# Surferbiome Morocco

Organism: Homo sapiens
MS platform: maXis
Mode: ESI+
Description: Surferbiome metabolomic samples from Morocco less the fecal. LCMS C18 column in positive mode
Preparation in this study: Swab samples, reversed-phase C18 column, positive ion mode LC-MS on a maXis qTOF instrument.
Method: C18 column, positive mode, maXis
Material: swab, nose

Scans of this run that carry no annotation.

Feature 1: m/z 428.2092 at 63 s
104.143 : 9;
114.093 : 100;
115.096 : 9;
118.090 : 10;
129.097 : 9;
149.060 : 26;
150.853 : 9;
163.076 : 15;
179.117 : 13;
183.104 : 20;
195.065 : 10;
205.097 : 8;
205.196 : 11;
211.038 : 11;
217.014 : 9;
217.072 : 8;
223.064 : 11;
225.111 : 9;
225.135 : 9;
227.084 : 9;
233.093 : 8;
244.171 : 9;
251.112 : 15;
261.027 : 13;
263.977 : 13;
267.116 : 8;
267.168 : 8;
268.124 : 10;
283.001 : 9;
315.120 : 12;
317.202 : 8;
329.003 : 8;
329.130 : 10;
331.123 : 11;
352.118 : 9;
390.139 : 8

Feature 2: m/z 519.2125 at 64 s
149.063 : 25;
160.994 : 10;
171.069 : 10;
183.103 : 11;
184.175 : 10;
188.072 : 76;
189.074 : 23;
201.049 : 9;
204.130 : 12;
205.014 : 10;
205.101 : 100;
206.104 : 16;
207.115 : 18;
208.108 : 10;
217.084 : 12;
227.087 : 14;
229.008 : 9;
257.041 : 9;
305.126 : 14;
309.101 : 10;
311.079 : 12;
315.120 : 13;
317.209 : 10;
319.031 : 13;
325.028 : 10;
337.104 : 40;
338.115 : 14;
341.116 : 12;
359.146 : 12;
360.126 : 9;
365.081 : 9;
365.222 : 12;
390.112 : 10;
430.967 : 10;
432.950 : 10;
478.877 : 11

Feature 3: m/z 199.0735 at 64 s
94.068 : 51;
99.045 : 21;
111.088 : 19;
114.093 : 40;
121.026 : 71;
126.034 : 43;
133.031 : 20;
136.083 : 55;
136.981 : 58;
138.156 : 63;
139.075 : 62;
139.111 : 54;
140.048 : 50;
141.056 : 38;
145.065 : 34;
153.053 : 31;
155.011 : 62;
155.067 : 49;
157.088 : 65;
158.064 : 61;
158.965 : 39;
163.076 : 47;
169.067 : 56;
176.979 : 35;
178.020 : 73;
180.063 : 46;
181.044 : 40;
181.088 : 47;
181.134 : 59;
181.161 : 40;
183.104 : 54;
199.074 : 100

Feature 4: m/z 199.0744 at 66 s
103.945 : 26;
105.054 : 36;
121.066 : 36;
128.116 : 39;
137.095 : 16;
139.045 : 24;
139.078 : 29;
141.061 : 12;
146.979 : 23;
151.075 : 38;
155.057 : 38;
156.108 : 54;
158.963 : 37;
166.049 : 28;
171.087 : 100;
173.074 : 42;
176.010 : 15;
176.972 : 33;
178.057 : 56;
180.049 : 29;
180.090 : 54;
180.223 : 4;
181.095 : 28;
182.090 : 37;
183.065 : 46;
183.108 : 34;
187.105 : 38;
199.076 : 79

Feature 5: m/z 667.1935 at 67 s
179.940 : 13;
181.056 : 20;
238.929 : 12;
244.889 : 16;
287.203 : 17;
294.191 : 20;
307.049 : 16;
316.156 : 18;
326.967 : 17;
337.108 : 22;
344.915 : 13;
351.130 : 13;
351.186 : 13;
351.212 : 17;
352.118 : 17;
353.082 : 100;
353.119 : 15;
354.084 : 39;
354.131 : 26;
355.282 : 18;
356.100 : 12;
356.435 : 14;
364.011 : 16;
365.142 : 22;
374.857 : 11;
381.122 : 20;
419.140 : 10;
433.144 : 14;
459.152 : 14;
461.545 : 17;
484.132 : 20;
493.167 : 20;
509.096 : 14;
562.943 : 9;
566.656 : 22;
612.343 : 14

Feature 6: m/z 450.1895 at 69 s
116.021 : 6;
126.101 : 6;
130.067 : 6;
133.104 : 6;
162.141 : 6;
166.057 : 5;
181.086 : 6;
182.095 : 9;
188.069 : 12;
189.993 : 7;
205.020 : 8;
206.097 : 8;
223.108 : 6;
230.859 : 7;
233.078 : 7;
245.079 : 7;
251.128 : 6;
252.105 : 6;
267.047 : 5;
273.002 : 5;
275.197 : 7;
291.158 : 7;
293.098 : 7;
335.948 : 6;
336.064 : 6;
337.107 : 100;
337.326 : 6;
338.111 : 10;
339.114 : 12;
340.392 : 6;
389.103 : 7;
393.219 : 6;
411.919 : 7;
417.124 : 5;
417.180 : 6;
448.212 : 7

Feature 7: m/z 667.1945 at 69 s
145.050 : 13;
147.075 : 16;
149.088 : 15;
163.061 : 12;
188.069 : 16;
190.920 : 12;
199.067 : 12;
205.102 : 14;
280.858 : 10;
292.183 : 12;
293.060 : 16;
294.280 : 11;
305.081 : 10;
321.211 : 14;
325.164 : 17;
327.041 : 14;
337.100 : 12;
339.103 : 19;
343.112 : 12;
348.958 : 13;
351.219 : 11;
352.132 : 9;
353.081 : 100;
354.088 : 39;
354.150 : 10;
355.086 : 14;
355.289 : 13;
376.198 : 10;
394.122 : 17;
441.520 : 13;
452.130 : 13;
472.931 : 11;
489.241 : 10;
489.931 : 9;
505.202 : 16;
525.216 : 11

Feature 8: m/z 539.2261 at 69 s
153.053 : 13;
167.106 : 15;
170.051 : 10;
180.986 : 9;
188.077 : 14;
223.034 : 11;
225.066 : 14;
225.113 : 26;
227.033 : 7;
239.070 : 10;
257.133 : 16;
261.120 : 14;
315.099 : 7;
331.155 : 13;
333.108 : 12;
337.107 : 100;
338.107 : 30;
339.114 : 10;
339.227 : 9;
340.194 : 7;
343.193 : 14;
344.107 : 15;
354.101 : 12;
359.157 : 17;
362.340 : 12;
365.130 : 10;
372.103 : 11;
381.116 : 8;
389.028 : 11;
403.291 : 10;
407.236 : 15;
424.258 : 11;
454.966 : 14;
519.174 : 12;
536.293 : 12;
537.274 : 9

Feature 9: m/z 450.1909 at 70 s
99.045 : 6;
116.074 : 7;
120.059 : 7;
132.093 : 6;
135.052 : 7;
149.064 : 6;
161.079 : 7;
166.093 : 7;
170.064 : 6;
171.066 : 8;
188.073 : 18;
205.100 : 8;
223.096 : 9;
239.104 : 6;
255.119 : 6;
257.136 : 8;
275.269 : 6;
277.093 : 6;
287.125 : 6;
288.967 : 9;
292.102 : 7;
303.330 : 9;
319.056 : 7;
323.017 : 7;
333.213 : 8;
337.031 : 6;
337.107 : 100;
337.206 : 9;
338.107 : 10;
338.117 : 12;
338.127 : 7;
339.114 : 6;
340.110 : 9;
378.143 : 7;
381.126 : 8;
429.034 : 6

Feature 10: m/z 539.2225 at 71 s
105.038 : 6;
149.064 : 7;
157.093 : 6;
182.079 : 5;
183.105 : 5;
188.073 : 11;
192.078 : 5;
205.100 : 6;
216.057 : 8;
217.085 : 6;
223.101 : 6;
224.071 : 5;
225.112 : 28;
226.117 : 6;
227.087 : 6;
229.155 : 7;
233.082 : 7;
240.964 : 8;
301.191 : 7;
311.177 : 7;
337.107 : 100;
337.951 : 6;
338.112 : 17;
339.114 : 17;
339.227 : 6;
365.133 : 11;
365.174 : 6;
380.152 : 6;
383.094 : 6;
391.054 : 6;
397.095 : 8;
408.095 : 7;
422.696 : 6;
426.070 : 6;
471.147 : 6;
477.303 : 7

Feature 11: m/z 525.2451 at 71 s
101.065 : 24;
102.058 : 33;
112.117 : 18;
142.949 : 28;
159.840 : 23;
179.005 : 24;
184.137 : 26;
188.080 : 20;
213.032 : 25;
215.021 : 25;
217.084 : 18;
239.128 : 17;
295.150 : 18;
300.994 : 24;
304.127 : 20;
312.894 : 23;
316.109 : 24;
337.108 : 80;
338.106 : 25;
338.137 : 18;
351.212 : 21;
354.078 : 20;
365.137 : 100;
366.142 : 34;
367.135 : 25;
369.118 : 20;
381.219 : 20;
387.215 : 19;
399.190 : 21;
407.132 : 19;
410.098 : 21;
413.142 : 19;
423.060 : 24;
434.937 : 21;
435.145 : 18;
504.201 : 24

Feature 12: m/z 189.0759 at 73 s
91.058 : 55;
97.065 : 14;
97.102 : 22;
101.067 : 27;
117.072 : 37;
118.068 : 50;
125.101 : 28;
130.962 : 20;
131.976 : 18;
134.062 : 18;
137.062 : 26;
138.064 : 22;
144.083 : 52;
146.063 : 100;
147.064 : 19;
153.095 : 31;
154.950 : 18;
155.066 : 48;
155.104 : 22;
162.006 : 20;
167.088 : 9;
170.064 : 18;
170.092 : 22;
171.089 : 23;
172.893 : 19;
173.079 : 28;
174.914 : 12;
179.069 : 21;
189.075 : 18

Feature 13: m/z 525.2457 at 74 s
89.055 : 11;
175.849 : 13;
181.048 : 10;
181.080 : 10;
205.099 : 11;
209.139 : 13;
211.150 : 10;
227.081 : 11;
229.044 : 12;
234.074 : 13;
240.992 : 9;
249.056 : 15;
263.069 : 11;
267.167 : 11;
285.111 : 14;
295.191 : 13;
300.133 : 11;
315.113 : 9;
323.113 : 9;
324.150 : 10;
329.126 : 10;
334.143 : 11;
335.092 : 9;
337.108 : 78;
338.113 : 9;
339.103 : 13;
339.242 : 11;
349.169 : 12;
356.109 : 12;
363.211 : 15;
365.047 : 10;
365.137 : 100;
366.135 : 27;
373.715 : 12;
445.099 : 12;
485.152 : 9

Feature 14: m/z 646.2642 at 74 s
105.034 : 13;
149.062 : 100;
150.062 : 10;
160.993 : 9;
165.052 : 10;
183.119 : 8;
205.105 : 10;
262.287 : 8;
280.988 : 8;
281.118 : 14;
286.129 : 7;
315.124 : 36;
316.122 : 25;
318.165 : 10;
325.099 : 9;
332.144 : 18;
333.141 : 9;
333.202 : 9;
334.176 : 8;
336.126 : 13;
336.998 : 9;
337.108 : 81;
337.673 : 9;
340.191 : 8;
341.112 : 10;
351.085 : 8;
378.457 : 7;
389.083 : 8;
399.035 : 13;
403.176 : 12;
405.149 : 8;
427.179 : 8;
432.036 : 8;
441.967 : 12;
447.051 : 11;
483.009 : 10

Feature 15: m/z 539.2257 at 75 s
149.061 : 9;
157.131 : 10;
175.120 : 7;
183.106 : 9;
186.114 : 8;
203.072 : 8;
205.068 : 11;
209.988 : 10;
223.091 : 7;
224.828 : 8;
225.108 : 42;
226.118 : 10;
231.176 : 8;
252.074 : 11;
261.082 : 8;
267.061 : 9;
283.158 : 7;
285.061 : 11;
304.950 : 8;
317.167 : 6;
337.108 : 100;
337.162 : 7;
338.109 : 38;
339.125 : 12;
339.162 : 13;
341.153 : 7;
365.139 : 24;
375.150 : 9;
381.157 : 10;
384.101 : 7;
414.109 : 11;
427.105 : 9;
474.108 : 8;
481.155 : 6;
508.012 : 10;
515.030 : 8

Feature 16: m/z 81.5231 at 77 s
79.019 : 100

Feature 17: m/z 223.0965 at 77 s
95.050 : 47;
98.062 : 39;
111.042 : 41;
112.074 : 41;
118.092 : 39;
139.082 : 49;
148.065 : 47;
177.090 : 42;
179.133 : 54;
183.019 : 30;
188.121 : 33;
195.134 : 25;
204.098 : 29;
204.175 : 50;
211.020 : 27;
213.093 : 56;
214.112 : 40;
223.093 : 100

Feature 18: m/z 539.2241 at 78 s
114.895 : 7;
128.051 : 5;
149.061 : 7;
217.975 : 5;
223.099 : 6;
225.114 : 17;
226.119 : 5;
257.034 : 6;
274.093 : 7;
279.115 : 5;
286.018 : 6;
297.172 : 7;
300.191 : 5;
311.163 : 6;
319.038 : 6;
333.126 : 5;
333.204 : 5;
337.106 : 100;
337.169 : 6;
338.106 : 26;
339.117 : 9;
339.183 : 6;
353.077 : 14;
353.148 : 6;
362.105 : 5;
365.132 : 6;
365.168 : 7;
366.143 : 9;
377.046 : 6;
383.107 : 7;
383.150 : 6;
412.080 : 5;
415.096 : 5;
489.263 : 7;
523.304 : 6;
536.164 : 6

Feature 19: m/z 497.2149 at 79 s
114.097 : 4;
115.862 : 9;
156.986 : 7;
163.073 : 6;
185.083 : 15;
199.075 : 7;
205.094 : 6;
206.066 : 6;
217.075 : 6;
219.062 : 4;
225.105 : 5;
238.947 : 4;
243.014 : 6;
261.068 : 6;
269.107 : 5;
281.134 : 6;
288.974 : 7;
293.118 : 6;
306.983 : 5;
313.003 : 4;
336.060 : 6;
336.356 : 6;
337.107 : 100;
337.206 : 6;
338.111 : 30;
339.048 : 6;
339.120 : 6;
340.116 : 6;
343.093 : 4;
354.202 : 5;
355.108 : 4;
365.135 : 9;
371.233 : 4;
375.751 : 4;
428.198 : 4;
464.235 : 4

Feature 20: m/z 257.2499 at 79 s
84.084 : 46;
109.065 : 48;
114.094 : 36;
117.973 : 39;
129.983 : 26;
131.096 : 36;
141.912 : 30;
151.082 : 36;
157.080 : 24;
160.991 : 28;
163.071 : 36;
170.020 : 35;
179.074 : 29;
182.165 : 20;
193.124 : 47;
194.128 : 31;
195.065 : 42;
196.032 : 36;
198.050 : 38;
198.106 : 23;
203.128 : 38;
210.186 : 33;
217.013 : 34;
223.138 : 21;
235.054 : 20;
236.092 : 47;
239.095 : 43;
239.148 : 27;
240.152 : 27;
240.163 : 22;
240.172 : 30;
241.072 : 34;
241.152 : 32;
241.949 : 27;
243.851 : 31;
257.252 : 100

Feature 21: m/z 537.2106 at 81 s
150.068 : 12;
165.057 : 10;
176.137 : 10;
185.085 : 8;
205.097 : 8;
221.079 : 10;
222.916 : 8;
223.092 : 9;
225.063 : 7;
225.109 : 38;
230.014 : 9;
267.057 : 12;
273.081 : 10;
277.126 : 8;
289.012 : 8;
291.124 : 8;
294.284 : 9;
295.161 : 10;
311.122 : 7;
321.254 : 8;
333.170 : 10;
337.108 : 100;
338.110 : 33;
339.117 : 12;
339.180 : 9;
365.137 : 9;
365.963 : 7;
366.151 : 11;
366.214 : 9;
369.038 : 7;
369.271 : 7;
371.095 : 7;
376.985 : 7;
382.105 : 8;
424.054 : 11;
535.134 : 8

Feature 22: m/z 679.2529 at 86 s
149.057 : 4;
158.079 : 3;
167.176 : 4;
201.015 : 3;
216.189 : 4;
243.099 : 9;
245.067 : 3;
269.016 : 3;
290.124 : 5;
293.156 : 5;
301.067 : 3;
306.103 : 3;
319.031 : 5;
329.000 : 4;
335.154 : 4;
337.107 : 44;
337.863 : 3;
338.111 : 9;
339.115 : 6;
340.169 : 4;
355.093 : 4;
363.211 : 3;
363.930 : 4;
365.138 : 100;
365.199 : 5;
366.140 : 30;
367.146 : 9;
367.179 : 4;
368.435 : 4;
406.162 : 4;
437.109 : 3;
470.850 : 3;
493.251 : 4;
504.898 : 3;
588.627 : 3;
643.230 : 3

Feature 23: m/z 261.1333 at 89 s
84.968 : 23;
85.032 : 5;
137.101 : 17;
144.890 : 4;
151.075 : 37;
152.081 : 13;
153.100 : 16;
161.059 : 10;
172.113 : 7;
181.131 : 9;
183.068 : 10;
196.138 : 21;
197.049 : 16;
199.067 : 14;
201.012 : 16;
201.063 : 12;
203.007 : 14;
207.139 : 10;
209.052 : 5;
217.084 : 17;
219.071 : 16;
224.164 : 15;
225.150 : 11;
232.065 : 15;
233.066 : 12;
242.101 : 17;
242.164 : 26;
243.160 : 17;
244.140 : 14;
249.122 : 20;
254.101 : 17;
258.020 : 13;
261.131 : 100

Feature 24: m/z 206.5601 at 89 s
91.050 : 19;
95.089 : 20;
99.001 : 8;
105.038 : 7;
112.899 : 19;
118.067 : 27;
123.084 : 24;
125.061 : 7;
125.987 : 28;
127.079 : 27;
128.143 : 24;
132.081 : 18;
136.116 : 28;
144.111 : 18;
146.063 : 20;
148.119 : 32;
151.077 : 30;
162.095 : 13;
163.086 : 7;
169.085 : 20;
170.095 : 21;
176.908 : 10;
187.096 : 20;
188.070 : 100;
189.078 : 38;
189.105 : 21;
193.077 : 9;
195.052 : 29;
205.042 : 17

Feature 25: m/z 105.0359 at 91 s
99.029 : 42;
99.043 : 20;
105.035 : 100

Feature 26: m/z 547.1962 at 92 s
99.953 : 5;
139.021 : 5;
160.996 : 5;
197.055 : 5;
205.017 : 5;
205.082 : 5;
205.105 : 6;
206.100 : 4;
223.156 : 7;
227.060 : 5;
233.080 : 19;
235.082 : 5;
261.117 : 4;
268.065 : 5;
268.857 : 5;
274.018 : 5;
275.847 : 7;
309.066 : 6;
336.228 : 5;
337.107 : 100;
338.110 : 18;
339.113 : 15;
340.367 : 4;
350.665 : 7;
365.140 : 11;
374.100 : 5;
385.102 : 5;
385.176 : 5;
408.072 : 4;
409.052 : 6;
417.160 : 5;
431.054 : 6;
449.126 : 6;
485.209 : 6;
510.088 : 7;
511.189 : 5

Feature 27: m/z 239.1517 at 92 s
87.045 : 43;
89.065 : 51;
105.037 : 54;
107.114 : 21;
109.115 : 53;
117.066 : 41;
125.061 : 36;
133.091 : 100;
134.092 : 56;
143.099 : 5;
150.894 : 5;
156.190 : 37;
163.078 : 71;
177.115 : 56;
193.157 : 36;
197.114 : 37;
198.044 : 25;
198.086 : 46;
198.153 : 44;
213.107 : 29;
216.066 : 40;
216.967 : 37;
218.098 : 36;
221.127 : 37;
221.195 : 29;
222.260 : 14;
223.101 : 48;
229.095 : 48

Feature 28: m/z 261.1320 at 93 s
105.038 : 8;
106.043 : 7;
112.085 : 7;
118.088 : 7;
127.117 : 7;
152.081 : 10;
161.092 : 9;
169.016 : 8;
173.066 : 6;
179.104 : 9;
198.098 : 8;
201.052 : 6;
207.063 : 9;
215.981 : 7;
221.106 : 7;
223.103 : 10;
225.153 : 8;
236.061 : 7;
243.038 : 7;
243.126 : 9;
243.172 : 9;
243.200 : 9;
245.117 : 8;
250.093 : 11;
259.199 : 5;
261.134 : 100

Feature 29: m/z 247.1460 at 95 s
115.055 : 48;
136.089 : 34;
138.076 : 37;
144.085 : 44;
146.050 : 35;
146.067 : 45;
147.063 : 24;
153.097 : 29;
156.143 : 45;
160.991 : 30;
163.025 : 40;
165.085 : 23;
167.119 : 47;
176.076 : 37;
183.003 : 43;
188.071 : 69;
189.076 : 100;
190.840 : 4;
200.128 : 25;
201.113 : 36;
211.101 : 45;
212.165 : 16;
216.025 : 34;
224.095 : 33;
228.175 : 21;
229.119 : 57;
229.218 : 33;
229.288 : 7;
229.797 : 28;
229.959 : 13;
235.869 : 44;
237.070 : 34;
240.024 : 22

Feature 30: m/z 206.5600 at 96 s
84.018 : 36;
95.085 : 45;
102.970 : 40;
105.038 : 68;
118.059 : 31;
121.107 : 24;
123.079 : 43;
140.969 : 25;
144.085 : 29;
146.063 : 39;
147.039 : 38;
147.063 : 25;
162.004 : 27;
165.128 : 38;
171.100 : 26;
176.065 : 35;
181.951 : 28;
187.100 : 18;
188.075 : 100;
188.120 : 32;
189.038 : 27;
189.073 : 24;
189.123 : 16;
190.146 : 28
